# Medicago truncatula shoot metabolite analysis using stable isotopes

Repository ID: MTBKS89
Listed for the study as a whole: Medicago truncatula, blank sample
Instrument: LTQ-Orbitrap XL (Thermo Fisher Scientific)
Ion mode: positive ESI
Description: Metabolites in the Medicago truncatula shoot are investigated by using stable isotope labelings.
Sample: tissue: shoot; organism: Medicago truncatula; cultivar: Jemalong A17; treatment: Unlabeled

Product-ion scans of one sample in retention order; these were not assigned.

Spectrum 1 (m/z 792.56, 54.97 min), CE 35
> picco 437.50: 114
> picco 484.35: 114
> picco 498.56: 170
> picco 503.64: 132
> picco 535.42: 140
> picco 575.03: 252
> picco 575.69: 696
> picco 613.60: 876
> picco 689.52: 123
> picco 701.82: 137
> picco 711.45: 309
> picco 728.66: 299
> picco 729.46: 999
> picco 732.54: 232
> picco 746.79: 191
> picco 747.48: 346
> picco 749.42: 154
> picco 775.80: 121

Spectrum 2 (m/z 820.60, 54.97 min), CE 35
> picco 261.35: 33
> picco 333.31: 87
> picco 335.29: 257
> picco 336.31: 83
> picco 337.35: 72
> picco 521.56: 78
> picco 539.60: 41
> picco 543.44: 35
> picco 595.52: 216
> picco 596.69: 114
> picco 613.57: 999
> picco 614.67: 318

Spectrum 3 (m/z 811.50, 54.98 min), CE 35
> picco 315.28: 50
> picco 519.44: 999
> picco 520.39: 44
> picco 533.38: 895
> picco 534.41: 34

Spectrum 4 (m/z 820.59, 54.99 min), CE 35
> picco 261.21: 35
> picco 333.29: 61
> picco 335.33: 275
> picco 337.44: 80
> picco 371.09: 36
> picco 503.50: 49
> picco 521.47: 79
> picco 539.57: 36
> picco 595.49: 261
> picco 596.67: 48
> picco 609.36: 73
> picco 613.52: 999
> picco 614.57: 174
> picco 755.43: 34
> picco 757.48: 31

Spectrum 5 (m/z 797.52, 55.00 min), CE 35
> picco 519.41: 999

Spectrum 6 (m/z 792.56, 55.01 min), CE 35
> picco 473.26: 143
> picco 498.21: 146
> picco 536.46: 285
> picco 575.40: 999
> picco 591.46: 156
> picco 595.51: 325
> picco 613.48: 620
> picco 617.52: 172
> picco 633.05: 160
> picco 658.04: 131
> picco 683.27: 143
> picco 711.53: 370
> picco 728.66: 254
> picco 729.42: 616
> picco 746.33: 164
> picco 747.63: 419
> picco 749.41: 198
> picco 774.57: 338

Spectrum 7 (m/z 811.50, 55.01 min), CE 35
> picco 315.28: 40
> picco 519.35: 999
> picco 520.39: 30
> picco 533.40: 770
> picco 534.41: 44

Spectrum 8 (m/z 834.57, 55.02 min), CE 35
> picco 335.30: 32
> picco 609.49: 999
> picco 627.29: 91

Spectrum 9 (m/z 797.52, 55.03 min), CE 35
> picco 519.39: 999
> picco 520.36: 257

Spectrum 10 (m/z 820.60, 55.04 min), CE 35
> picco 261.28: 33
> picco 317.42: 43
> picco 333.46: 65
> picco 335.36: 288
> picco 337.31: 78
> picco 489.34: 34
> picco 503.54: 38
> picco 521.59: 100
> picco 539.59: 50
> picco 543.54: 35
> picco 595.54: 265
> picco 613.53: 999
> picco 757.56: 41

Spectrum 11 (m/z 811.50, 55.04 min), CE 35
> picco 315.33: 32
> picco 519.36: 999
> picco 520.34: 43
> picco 533.40: 730

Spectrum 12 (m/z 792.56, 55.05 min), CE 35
> picco 520.54: 128
> picco 529.71: 122
> picco 534.30: 145
> picco 575.58: 999
> picco 595.50: 266
> picco 613.44: 558
> picco 618.63: 146
> picco 631.47: 168
> picco 651.25: 118
> picco 693.57: 307
> picco 711.39: 771
> picco 713.38: 153
> picco 728.53: 305
> picco 729.41: 518
> picco 747.40: 492
> picco 749.43: 224
> picco 773.62: 160
> picco 774.89: 218

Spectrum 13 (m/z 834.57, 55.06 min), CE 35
> picco 335.41: 37
> picco 609.42: 999
> picco 626.76: 38
> picco 627.41: 93
> picco 788.70: 45

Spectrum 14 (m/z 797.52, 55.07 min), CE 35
> picco 519.44: 999
> picco 520.46: 222

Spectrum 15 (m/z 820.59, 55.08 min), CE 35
> picco 241.35: 33
> picco 261.31: 33
> picco 333.34: 36
> picco 335.37: 298
> picco 337.48: 75
> picco 521.52: 80
> picco 539.45: 55
> picco 595.55: 306
> picco 609.24: 37
> picco 613.62: 999

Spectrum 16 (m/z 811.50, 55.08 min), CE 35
> picco 315.33: 50
> picco 519.40: 999
> picco 520.52: 48
> picco 533.40: 758
> picco 534.46: 33

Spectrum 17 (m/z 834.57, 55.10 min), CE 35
> picco 335.42: 57
> picco 609.42: 999
> picco 627.25: 150
> picco 788.61: 64

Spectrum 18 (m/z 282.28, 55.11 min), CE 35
> picco 95.09: 51
> picco 109.18: 53
> picco 111.07: 46
> picco 123.11: 45
> picco 135.13: 82
> picco 137.21: 48
> picco 149.26: 98
> picco 151.26: 48
> picco 163.19: 93
> picco 177.22: 69
> picco 184.14: 49
> picco 191.33: 55
> picco 198.37: 54
> picco 212.29: 48
> picco 247.31: 888
> picco 248.29: 160
> picco 265.26: 999
> picco 266.36: 204

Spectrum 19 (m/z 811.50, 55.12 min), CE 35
> picco 315.20: 42
> picco 519.44: 999
> picco 520.49: 49
> picco 533.39: 888
> picco 534.39: 53

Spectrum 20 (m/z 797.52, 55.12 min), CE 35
> picco 519.39: 999

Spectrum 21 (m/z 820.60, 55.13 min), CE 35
> picco 333.28: 48
> picco 335.35: 242
> picco 337.39: 108
> picco 503.65: 49
> picco 521.56: 72
> picco 595.46: 294
> picco 609.23: 33
> picco 613.50: 999
> picco 757.50: 63

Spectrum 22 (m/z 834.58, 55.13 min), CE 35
> picco 335.25: 47
> picco 349.33: 40
> picco 609.43: 999
> picco 627.16: 120
> picco 788.75: 40

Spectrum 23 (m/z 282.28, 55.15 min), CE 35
> picco 95.07: 52
> picco 111.05: 47
> picco 121.01: 45
> picco 123.12: 48
> picco 135.16: 97
> picco 149.17: 101
> picco 156.13: 48
> picco 163.23: 80
> picco 170.22: 45
> picco 177.21: 64
> picco 184.31: 46
> picco 191.27: 57
> picco 212.27: 46
> picco 226.30: 48
> picco 247.29: 870
> picco 248.31: 169
> picco 265.27: 999
> picco 266.37: 163

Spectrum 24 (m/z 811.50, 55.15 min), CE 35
> picco 315.32: 40
> picco 519.43: 951
> picco 520.42: 41
> picco 533.42: 999
> picco 534.53: 38
> picco 649.62: 32

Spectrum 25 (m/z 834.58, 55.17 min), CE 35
> picco 335.32: 50
> picco 349.30: 39
> picco 609.44: 999
> picco 626.60: 42
> picco 627.25: 129
> picco 788.61: 40

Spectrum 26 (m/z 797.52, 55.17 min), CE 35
> picco 519.41: 999

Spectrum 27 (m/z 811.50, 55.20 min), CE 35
> picco 315.27: 33
> picco 519.36: 806
> picco 533.38: 999

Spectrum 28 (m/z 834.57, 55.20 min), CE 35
> picco 335.34: 54
> picco 349.32: 45
> picco 609.50: 999
> picco 627.16: 126

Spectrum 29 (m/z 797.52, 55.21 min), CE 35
> picco 519.41: 999

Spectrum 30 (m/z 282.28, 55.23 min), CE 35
> picco 95.03: 38
> picco 135.09: 47
> picco 136.24: 48
> picco 149.14: 42
> picco 150.21: 45
> picco 163.19: 33
> picco 164.29: 70
> picco 178.25: 41
> picco 185.25: 31
> picco 192.24: 33
> picco 199.21: 32
> picco 213.35: 33
> picco 248.26: 974
> picco 265.49: 75
> picco 266.32: 999

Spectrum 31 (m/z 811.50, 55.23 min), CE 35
> picco 519.38: 740
> picco 533.42: 999
> picco 534.42: 53

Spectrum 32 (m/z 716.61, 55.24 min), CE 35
> picco 323.34: 30
> picco 461.37: 53
> picco 635.61: 33
> picco 652.89: 64
> picco 653.56: 999
> picco 671.31: 32

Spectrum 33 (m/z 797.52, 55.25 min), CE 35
> picco 519.42: 999

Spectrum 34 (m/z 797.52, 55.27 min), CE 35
> picco 519.44: 999

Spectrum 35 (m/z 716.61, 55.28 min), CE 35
> picco 461.32: 52
> picco 653.44: 999

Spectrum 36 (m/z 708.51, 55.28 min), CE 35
> picco 607.33: 132
> picco 663.35: 999

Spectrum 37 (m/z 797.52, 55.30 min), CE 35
> picco 519.39: 999

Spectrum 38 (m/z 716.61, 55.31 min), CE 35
> picco 323.41: 34
> picco 461.35: 72
> picco 635.53: 34
> picco 652.93: 165
> picco 653.58: 999

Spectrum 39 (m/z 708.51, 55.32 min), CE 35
> picco 607.38: 139
> picco 663.34: 999

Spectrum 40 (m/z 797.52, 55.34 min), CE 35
> picco 519.45: 999

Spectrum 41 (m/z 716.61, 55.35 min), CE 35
> picco 461.33: 54
> picco 652.93: 95
> picco 653.53: 999

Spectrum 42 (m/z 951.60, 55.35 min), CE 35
> picco 511.42: 33
> picco 519.43: 76
> picco 673.49: 426
> picco 681.44: 999
> picco 682.41: 46
> picco 789.59: 90

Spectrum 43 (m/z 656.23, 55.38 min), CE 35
> picco 207.02: 152
> picco 223.13: 188
> picco 267.02: 119
> picco 281.30: 62
> picco 285.04: 51
> picco 297.14: 68
> picco 325.26: 37
> picco 355.11: 554
> picco 371.08: 999
> picco 389.39: 39
> picco 406.88: 63
> picco 429.13: 103
> picco 445.06: 379
> picco 592.69: 237
> picco 610.43: 55
> picco 611.48: 46
> picco 637.52: 548
> picco 638.52: 82

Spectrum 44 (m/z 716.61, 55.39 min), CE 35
> picco 461.21: 57
> picco 653.50: 999

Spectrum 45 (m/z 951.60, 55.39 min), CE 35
> picco 511.46: 32
> picco 519.47: 69
> picco 673.46: 376
> picco 681.43: 999
> picco 682.53: 66
> picco 789.59: 84

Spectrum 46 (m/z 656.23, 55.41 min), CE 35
> picco 207.13: 112
> picco 223.15: 220
> picco 267.05: 162
> picco 281.15: 58
> picco 296.88: 48
> picco 355.18: 546
> picco 371.01: 999
> picco 388.77: 38
> picco 389.47: 30
> picco 429.00: 108
> picco 445.09: 457
> picco 591.84: 39
> picco 592.77: 119
> picco 610.45: 35
> picco 637.49: 427
> picco 638.59: 80

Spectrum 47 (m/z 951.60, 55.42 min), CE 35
> picco 511.44: 30
> picco 519.34: 65
> picco 673.53: 390
> picco 681.42: 999
> picco 682.39: 52
> picco 789.59: 90

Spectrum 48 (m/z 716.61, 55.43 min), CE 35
> picco 461.43: 42
> picco 653.51: 999

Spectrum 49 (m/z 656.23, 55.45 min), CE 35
> picco 207.12: 101
> picco 223.20: 236
> picco 267.18: 129
> picco 281.15: 65
> picco 284.91: 30
> picco 296.98: 33
> picco 321.13: 38
> picco 355.09: 531
> picco 370.98: 999
> picco 388.78: 40
> picco 389.58: 33
> picco 429.07: 111
> picco 444.99: 398
> picco 592.29: 108
> picco 592.99: 97
> picco 609.89: 37
> picco 637.56: 506
> picco 638.64: 60

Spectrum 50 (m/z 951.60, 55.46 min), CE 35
> picco 511.48: 30
> picco 519.38: 60
> picco 673.47: 377
> picco 681.45: 999
> picco 682.51: 57
> picco 789.65: 76

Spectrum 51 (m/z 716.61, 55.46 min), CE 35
> picco 461.30: 32
> picco 635.43: 31
> picco 653.45: 999
> picco 671.42: 32

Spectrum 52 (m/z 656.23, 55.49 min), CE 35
> picco 207.15: 83
> picco 223.10: 224
> picco 267.07: 96
> picco 281.24: 45
> picco 297.24: 46
> picco 321.23: 44
> picco 325.46: 53
> picco 341.17: 49
> picco 355.15: 497
> picco 371.07: 999
> picco 407.05: 82
> picco 428.92: 91
> picco 445.07: 408
> picco 592.25: 108
> picco 592.93: 119
> picco 610.30: 114
> picco 637.58: 821
> picco 638.58: 103

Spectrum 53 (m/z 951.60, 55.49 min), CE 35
> picco 519.46: 68
> picco 673.46: 388
> picco 681.48: 999
> picco 682.42: 38
> picco 789.62: 88

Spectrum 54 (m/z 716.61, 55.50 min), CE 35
> picco 461.36: 35
> picco 653.48: 999

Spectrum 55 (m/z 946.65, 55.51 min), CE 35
> picco 299.32: 271
> picco 317.54: 70
> picco 335.38: 300
> picco 497.06: 85
> picco 559.48: 999
> picco 577.34: 516
> picco 578.41: 100
> picco 587.63: 90
> picco 605.41: 145
> picco 617.45: 120
> picco 668.46: 105
> picco 689.43: 97
> picco 721.74: 112
> picco 847.27: 135
> picco 861.40: 118
> picco 874.96: 129
> picco 900.72: 144
> picco 902.78: 77

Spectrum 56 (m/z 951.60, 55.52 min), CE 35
> picco 519.42: 82
> picco 673.44: 410
> picco 674.50: 127
> picco 681.45: 999
> picco 682.42: 280
> picco 789.56: 76

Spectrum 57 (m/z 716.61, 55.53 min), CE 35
> picco 461.42: 33
> picco 653.49: 999

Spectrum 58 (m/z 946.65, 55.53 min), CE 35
> picco 296.54: 103
> picco 299.40: 270
> picco 317.22: 240
> picco 335.35: 303
> picco 559.52: 999
> picco 577.47: 659
> picco 587.47: 100
> picco 605.38: 278
> picco 688.70: 105
> picco 733.73: 118
> picco 785.37: 120
> picco 845.75: 181
> picco 855.49: 108
> picco 861.46: 196
> picco 871.76: 103
> picco 883.81: 111
> picco 900.68: 159
> picco 927.49: 177

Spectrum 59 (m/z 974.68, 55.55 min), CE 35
> picco 317.41: 160
> picco 327.47: 651
> picco 335.37: 597
> picco 513.34: 38
> picco 587.57: 999
> picco 604.41: 32
> picco 605.49: 816

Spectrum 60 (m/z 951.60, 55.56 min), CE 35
> picco 511.46: 37
> picco 519.39: 68
> picco 673.44: 412
> picco 674.53: 119
> picco 681.41: 999
> picco 682.41: 274
> picco 789.64: 71
> picco 790.62: 30
